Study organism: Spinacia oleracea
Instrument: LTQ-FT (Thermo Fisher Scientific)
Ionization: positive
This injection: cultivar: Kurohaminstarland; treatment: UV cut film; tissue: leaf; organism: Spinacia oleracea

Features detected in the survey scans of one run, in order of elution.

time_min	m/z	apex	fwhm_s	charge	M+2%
20.42	394.882	1.6e4	20	-	-
20.42	706.730	1.5e4	9	-	-
20.42	983.366	1.4e4	13	-	-
20.42	425.257	1.4e4	11	-	-
20.42	593.245	1.4e4	11	-	-
20.42	269.804	1.2e4	17	-	-
20.42	851.325	1.1e4	7	-	-
20.42	809.412	9.7e3	25	-	-
20.42	1127.315	8.1e3	11	-	-
20.45	1020.244	2.9e4	13	-	-
20.45	793.191	2.5e4	7	-	-
20.45	1019.672	2.3e4	13	1	-
20.45	1019.805	2.2e4	13	-	-
20.45	1020.383	2.2e4	7	-	-
20.45	1020.527	1.8e4	17	-	-
20.45	795.080	1.5e4	7	3	-
20.45	549.749	1.4e4	19	-	-
20.45	892.214	1.4e4	13	-	-
20.45	894.465	1.4e4	13	-	-
20.45	549.902	1.2e4	15	-	-
20.45	921.354	1.2e4	11	-	-
20.45	269.801	1.1e4	11	-	-
20.45	359.736	1.1e4	17	-	-
20.45	549.518	1.0e4	15	-	-
20.45	643.370	8.6e3	7	-	-
20.45	650.068	8.0e3	17	-	-
20.45	179.868	8.0e3	11	-	-
20.45	249.206	7.7e3	26	-	-
20.48	649.977	3.1e4	13	-	-
20.48	1019.959	3.0e4	13	-	-
20.48	893.216	2.8e4	11	-	-
20.48	714.873	2.6e4	9	1	-
20.48	647.668	2.2e4	9	-	-
20.48	595.312	2.2e4	11	3	-
20.48	755.299	1.9e4	9	-	-
20.48	921.420	1.6e4	50	-	-
20.48	766.399	1.5e4	7	-	-
20.48	549.826	1.5e4	13	-	-
20.48	951.521	1.5e4	7	-	-
20.48	651.067	1.3e4	13	-	-
20.48	538.287	1.3e4	9	-	-
20.48	715.670	1.2e4	17	2	-
20.48	521.261	1.2e4	11	-	-
20.48	795.524	1.1e4	7	-	-
20.48	851.440	1.0e4	9	-	-
20.48	539.599	1.0e4	11	-	-
20.48	215.841	9.4e3	17	-	-
20.48	894.835	8.0e3	13	-	-
20.51	350.118	2.1e4	25	-	-
20.51	549.673	1.9e4	9	-	-
20.51	549.596	1.8e4	11	-	-
20.51	595.227	1.8e4	11	-	-
20.51	895.884	1.5e4	7	-	-
20.51	650.884	1.4e4	7	-	-
20.51	894.713	1.1e4	15	-	-
20.51	894.589	9.5e3	15	-	-
20.51	215.842	8.5e3	11	-	-
20.51	649.321	7.5e3	11	-	-
20.54	1020.390	2.0e4	6	-	-
20.54	713.971	1.9e4	13	-	-
20.54	649.156	1.8e4	15	-	-
20.54	394.888	1.6e4	37	-	-
20.54	1019.947	1.6e4	13	-	-
20.54	714.975	1.5e4	15	-	-
20.54	502.582	1.4e4	13	-	-
20.54	650.793	9.6e3	23	-	-
20.54	818.414	9.6e3	38	-	-
20.54	345.528	7.4e3	35	-	-
20.57	874.376	2.7e4	8	-	-
20.57	795.190	1.5e4	15	-	-
20.57	309.998	9.1e3	43	-	-
20.60	863.624	3.1e4	8	-	-
20.60	1141.329	2.7e4	9	1	-
20.60	863.372	2.1e4	8	2	-
20.60	874.871	1.3e4	8	-	-
20.60	308.001	9.6e3	21	-	-
20.60	1140.659	8.8e3	30	-	-
20.63	964.028	1.5e4	8	-	-
20.63	679.283	1.2e4	8	-	-
20.66	691.090	2.1e4	14	-	-
20.66	614.304	2.0e4	19	-	-
20.66	789.815	1.7e4	8	-	-
20.70	394.897	1.9e4	32	-	-
20.70	425.275	1.8e4	18	-	-
20.70	460.712	1.8e4	26	-	-
20.70	803.172	1.4e4	12	-	-
20.70	368.573	1.2e4	64	-	-
20.70	345.536	8.6e3	48	-	-
20.73	347.077	2.5e4	8	-	-
20.73	552.851	2.4e4	34	-	-
20.73	804.173	1.9e4	6	-	-
20.73	502.591	1.9e4	22	-	-
20.73	1382.072	1.9e4	48	-	-
20.73	269.139	1.8e4	8	-	-
20.73	921.399	1.8e4	55	-	-
20.73	1006.825	1.1e4	6	-	-
20.73	820.254	1.1e4	8	-	-
20.73	1161.501	1.1e4	12	-	-
20.76	825.207	1.0e4	10	-	-
20.76	425.284	9.6e3	16	-	-
20.76	1078.892	9.4e3	14	-	-
20.76	1078.680	7.8e3	14	-	-
20.80	754.258	2.1e4	8	-	-
20.80	1006.970	8.7e3	10	-	-
20.83	857.274	2.1e4	8	-	-
20.83	394.904	1.7e4	22	-	-
20.90	236.184	2.3e4	28	-	-
20.90	1105.670	1.8e4	52	-	-
20.90	982.186	1.3e4	6	-	-
20.90	309.998	7.7e3	24	-	-
20.93	625.360	2.5e4	8	-	-
20.93	691.046	2.4e4	20	-	-
20.93	1047.202	2.2e4	12	-	-
20.93	1047.270	2.2e4	14	3	-
20.93	982.003	2.1e4	18	-	-
20.93	1047.535	1.9e4	16	3	-
20.93	1208.311	1.8e4	6	-	-
20.93	1122.071	1.7e4	20	-	-
20.93	873.000	1.7e4	12	-	-
20.93	1122.428	1.6e4	10	-	-
20.93	1208.157	1.5e4	8	-	-
20.93	981.815	1.3e4	10	2	-
20.93	981.878	1.2e4	14	2	-
20.93	1208.463	1.1e4	10	-	-
20.93	425.256	9.3e3	30	-	-
20.93	1208.617	9.3e3	10	-	-
20.93	460.694	8.2e3	12	-	-
20.97	1122.147	2.8e4	8	-	-
20.97	1122.363	2.5e4	10	-	-
20.97	924.357	2.3e4	12	-	-
20.97	1047.670	2.2e4	16	-	-
20.97	982.069	2.0e4	8	-	-
20.97	789.774	1.8e4	38	-	-
20.97	872.944	1.6e4	14	-	-
20.97	1121.995	1.6e4	8	-	-
20.97	981.945	1.5e4	10	-	-
20.97	982.248	1.5e4	14	-	-
20.97	982.051	9.8e3	12	3	-
20.97	1047.798	9.1e3	14	-	-
20.97	1048.537	8.8e3	12	-	-
21.00	614.267	2.5e4	16	-	-
21.00	591.172	2.2e4	10	-	-
21.00	789.762	2.0e4	18	-	-
21.00	1382.050	1.6e4	14	-	-
21.00	623.199	1.5e4	10	-	-
21.00	1105.654	1.5e4	14	-	-
21.00	425.264	1.4e4	24	-	-
21.00	368.563	1.2e4	14	-	-
21.00	925.118	9.7e3	20	-	-
21.00	266.233	8.6e3	49	-	-
21.00	873.052	7.8e3	20	-	-
21.03	425.093	3.0e4	12	-	-
21.03	1122.278	2.7e4	18	-	-
21.03	924.415	1.8e4	14	-	-
21.03	979.275	1.4e4	8	-	-
21.03	670.294	1.3e4	6	-	-
21.03	378.030	8.4e3	26	-	-
21.03	249.206	7.7e3	24	-	-
21.07	691.085	1.5e4	16	-	-
21.07	308.001	1.3e4	16	-	-
21.07	950.331	9.6e3	12	1	-
21.07	621.204	7.6e3	10	-	-
21.07	589.193	7.5e3	8	-	-
21.10	642.241	3.0e4	10	-	-
21.10	786.283	2.3e4	8	-	-
21.10	236.184	2.0e4	8	-	-
21.10	425.270	1.5e4	34	-	-
21.10	460.705	1.3e4	24	-	-
21.10	855.332	1.1e4	8	-	-
21.17	884.650	2.9e4	8	2	-
21.17	884.900	2.4e4	6	-	-
21.17	484.185	2.0e4	10	-	-
21.17	884.396	1.3e4	8	-	-
21.17	381.036	9.6e3	99	-	-
21.20	656.220	1.5e4	10	-	-
21.20	368.573	8.9e3	39	-	-
21.20	552.877	7.8e3	10	-	-
21.23	769.278	2.5e4	10	1	-
21.23	614.280	1.8e4	16	-	-
21.23	308.001	8.2e3	18	-	-
21.26	905.336	7.9e3	14	1	-
21.29	1297.574	2.8e4	8	-	-
21.29	1103.705	1.6e4	160	1	-
21.29	340.630	1.3e4	10	-	-
21.29	958.445	1.2e4	14	2	-
21.29	412.218	1.2e4	8	-	-
21.29	460.724	1.1e4	16	-	-
21.29	309.998	1.0e4	25	-	-
21.29	1289.540	8.6e3	8	-	-
21.29	719.218	8.1e3	14	-	-
21.29	1151.046	7.4e3	10	-	-
21.40	350.117	2.2e4	67	1	-
21.40	614.273	2.0e4	10	-	-
21.40	671.365	1.7e4	27	1	-
21.40	471.151	1.4e4	8	-	-
21.40	502.590	1.3e4	14	-	-
21.40	847.231	9.2e3	6	-	-
21.40	415.124	8.5e3	8	-	-
21.43	483.208	1.7e4	8	-	-
21.46	1139.656	1.3e4	35	-	-
21.49	789.801	1.4e4	10	-	-
21.49	551.353	1.1e4	18	-	-
21.52	683.276	1.1e4	6	-	-
21.55	1135.520	1.6e4	8	-	-
21.55	857.347	8.8e3	8	-	-
21.55	509.094	8.5e3	10	-	-
21.59	765.225	2.8e4	8	1	-
21.59	655.200	1.9e4	10	-	-
21.59	1382.099	1.3e4	12	-	-
21.59	218.102	8.0e3	10	-	-
21.62	668.278	1.3e4	8	1	-
21.65	467.622	2.0e4	8	-	-
21.65	552.859	1.8e4	16	-	-
21.65	608.287	1.8e4	6	-	-
21.65	1059.494	1.4e4	8	-	-
21.65	921.423	1.3e4	29	-	-
21.65	425.281	1.3e4	19	-	-
21.65	368.577	9.7e3	21	-	-
21.69	1035.522	1.2e4	8	2	-
21.69	547.239	8.0e3	12	-	-
21.72	1009.286	1.6e4	10	1	-
21.72	691.100	1.5e4	12	-	-
21.72	614.312	1.4e4	12	-	-
21.72	855.332	1.1e4	12	1	-
21.72	394.919	1.0e4	14	-	-
21.72	425.299	9.4e3	23	-	-
21.78	525.182	2.4e4	8	-	-
21.78	785.252	2.3e4	8	1	-
21.78	839.337	1.9e4	8	-	-
21.78	542.209	1.5e4	8	-	-
21.78	493.317	1.2e4	8	-	-
21.78	511.327	9.2e3	8	-	-
21.82	641.173	1.9e4	8	-	-
21.82	541.282	1.2e4	43	-	-
21.82	1105.709	9.6e3	10	-	-
21.85	701.194	1.4e4	12	-	-
21.85	995.189	1.0e4	8	-	-
21.85	651.251	1.0e4	8	-	-
21.88	994.438	1.8e4	6	-	-
21.88	789.813	1.2e4	27	-	-
21.88	994.189	1.0e4	8	-	-
21.88	425.265	8.8e3	19	-	-
21.88	460.699	8.2e3	19	-	-
21.88	1293.544	7.7e3	13	-	-
21.91	529.215	2.7e4	6	-	-
21.91	321.762	2.2e4	8	-	-
21.91	552.879	1.3e4	21	-	-
21.91	833.217	1.3e4	8	-	-
21.91	460.734	1.1e4	21	-	-
21.91	425.293	1.0e4	24	-	-
21.91	966.180	9.4e3	6	-	-
21.95	872.284	1.9e4	10	-	-
21.95	921.411	1.8e4	14	-	-
21.95	495.208	1.7e4	8	-	-
21.95	1292.907	8.8e3	11	-	-
21.98	335.596	2.7e4	8	-	-
21.98	614.279	2.7e4	10	-	-
21.98	1136.974	2.3e4	8	-	-
21.98	552.858	2.2e4	19	-	-
21.98	789.789	2.2e4	50	-	-
21.98	1279.460	2.0e4	6	1	-
21.98	1382.078	1.8e4	19	-	-
21.98	394.898	1.5e4	21	-	-
21.98	347.077	1.3e4	8	-	-
21.98	425.272	1.3e4	11	-	-
21.98	460.710	1.2e4	38	-	-
21.98	368.570	9.6e3	27	-	-
21.98	551.855	8.6e3	46	-	-
21.98	376.033	7.9e3	15	-	-
22.01	614.272	2.3e4	23	-	-
22.01	552.850	1.9e4	25	-	-
22.01	789.773	1.8e4	25	-	-
22.01	502.595	1.8e4	40	-	-
22.01	552.842	1.4e4	15	-	-
22.01	308.001	1.2e4	15	-	-
22.01	502.583	1.1e4	19	-	-
22.01	431.192	8.4e3	8	-	-
22.04	216.416	2.0e4	8	-	-
22.04	425.093	1.9e4	12	-	-
22.04	394.907	1.7e4	48	-	-
22.04	1105.694	1.5e4	54	-	-
22.04	667.246	1.4e4	6	-	-
22.04	381.036	1.2e4	8	-	-
22.04	958.160	1.1e4	19	-	-
22.04	610.273	9.8e3	14	-	-
22.04	666.242	8.0e3	12	-	-
22.07	691.069	2.9e4	25	-	-
22.07	614.288	2.6e4	27	-	-
22.07	1029.099	2.3e4	10	3	-
22.07	1029.267	2.2e4	10	-	-
22.07	1257.512	1.8e4	8	1	-
22.07	1134.532	1.5e4	8	2	-
22.07	460.717	1.5e4	17	-	-
22.07	1235.120	1.4e4	6	-	-
22.07	1029.588	1.3e4	10	-	-
22.07	687.192	1.3e4	8	-	-
22.07	671.218	9.2e3	13	-	-
22.07	345.541	8.7e3	41	-	-
22.11	394.902	1.7e4	33	-	-
22.11	460.722	1.6e4	31	-	-
22.11	502.604	1.6e4	54	-	-
22.11	368.577	1.4e4	29	-	-
22.11	266.233	8.5e3	25	-	-
22.14	425.282	1.6e4	29	-	-
22.17	350.117	2.5e4	49	-	-
22.17	540.948	2.4e4	23	-	-
22.17	1234.887	2.3e4	10	-	-
22.17	469.174	1.3e4	8	-	-
22.20	609.267	1.2e4	159	-	-
22.23	552.868	1.8e4	19	-	-
22.27	614.295	2.2e4	19	-	-
22.27	425.285	1.3e4	19	-	-
22.27	368.581	1.1e4	19	-	-
22.30	691.064	2.5e4	31	-	-
22.30	590.246	2.2e4	8	-	-
22.30	458.203	1.3e4	8	-	-
22.33	240.658	2.6e4	7	-	-
22.33	1050.573	2.1e4	9	2	-
22.33	498.343	1.7e4	5	-	-
22.33	504.333	1.1e4	7	-	-
22.33	610.213	1.0e4	25	-	-
22.33	469.354	1.0e4	44	-	-
22.33	309.998	1.0e4	54	-	-
22.33	502.578	9.6e3	33	-	-
22.33	1105.639	8.4e3	13	-	-
22.33	425.257	8.4e3	11	-	-
22.33	394.885	8.2e3	13	-	-
22.33	378.030	7.6e3	45	-	-
22.33	266.233	7.5e3	17	-	-
22.36	1089.593	2.4e4	9	1	-
22.36	552.836	1.3e4	11	-	-
22.36	672.251	1.3e4	9	-	-
22.36	463.297	1.2e4	7	-	-
22.36	612.210	1.1e4	27	-	-
22.36	1071.394	8.8e3	11	-	-
22.39	268.118	1.1e4	8	-	-
22.42	771.273	2.1e4	10	1	-
22.42	541.281	1.3e4	10	-	-
22.42	614.307	8.0e3	29	-	-
22.46	919.253	2.9e4	8	1	-
22.46	966.291	1.8e4	6	-	-
22.46	461.290	1.4e4	8	-	-
22.46	425.218	9.4e3	8	-	-
22.49	839.337	2.7e4	8	1	-
22.49	614.291	2.2e4	18	-	-
22.49	887.393	1.5e4	10	1	-
22.49	502.605	1.5e4	28	-	-
22.49	855.331	1.0e4	14	-	-
22.52	768.236	1.2e4	8	-	-
22.55	757.184	2.8e4	10	-	-
22.59	236.184	2.0e4	8	-	-
22.59	1069.343	1.9e4	8	-	-
22.59	266.233	9.2e3	23	-	-
22.59	491.301	8.8e3	14	-	-
22.62	681.386	1.9e4	8	-	-
22.62	552.861	1.7e4	28	-	-
22.62	979.189	1.2e4	10	-	-
22.65	614.271	2.7e4	20	-	-
22.65	326.424	2.0e4	8	-	-
22.65	980.194	1.6e4	10	-	-
22.65	407.192	1.3e4	8	-	-
22.65	1001.258	1.3e4	8	-	-
22.65	1017.232	9.1e3	8	-	-
22.65	382.030	7.5e3	123	-	-
22.69	691.040	2.2e4	29	-	-
22.69	614.262	2.2e4	25	-	-
22.69	552.834	2.2e4	22	-	-
22.69	394.886	1.9e4	14	-	-
22.69	502.584	1.7e4	18	-	-
22.69	460.703	1.6e4	10	-	-
22.69	425.261	1.5e4	18	-	-
22.69	368.561	1.3e4	16	-	-
22.69	308.001	1.0e4	10	-	-
22.69	1299.552	9.5e3	8	2	-
22.69	345.527	7.6e3	14	-	-
22.72	1105.686	1.3e4	42	-	-
22.72	381.036	9.5e3	57	-	-
22.76	519.333	1.1e4	6	-	-
22.76	491.301	9.3e3	19	-	-
22.76	691.079	9.2e3	30	-	-
22.79	691.021	1.9e4	12	-	-
22.79	520.276	1.8e4	8	-	-
22.79	614.245	1.7e4	14	-	-
22.79	552.822	1.6e4	10	-	-
22.79	1105.618	1.2e4	10	-	-
22.79	502.567	9.1e3	10	-	-
22.79	368.552	8.0e3	14	-	-
22.82	695.365	1.7e4	12	1	-
22.82	609.365	1.3e4	8	-	-
22.82	812.417	1.3e4	13	-	-
22.82	973.467	1.0e4	8	-	-
22.82	932.322	9.8e3	16	-	-
22.85	691.051	2.6e4	30	-	-
22.85	425.267	1.5e4	48	-	-
22.85	429.176	1.5e4	9	-	-
22.85	1382.049	1.4e4	19	-	-
22.88	1215.402	1.6e4	7	-	-
22.88	641.172	1.2e4	7	-	-
22.88	502.588	1.1e4	16	-	-
22.91	236.184	2.0e4	37	-	-
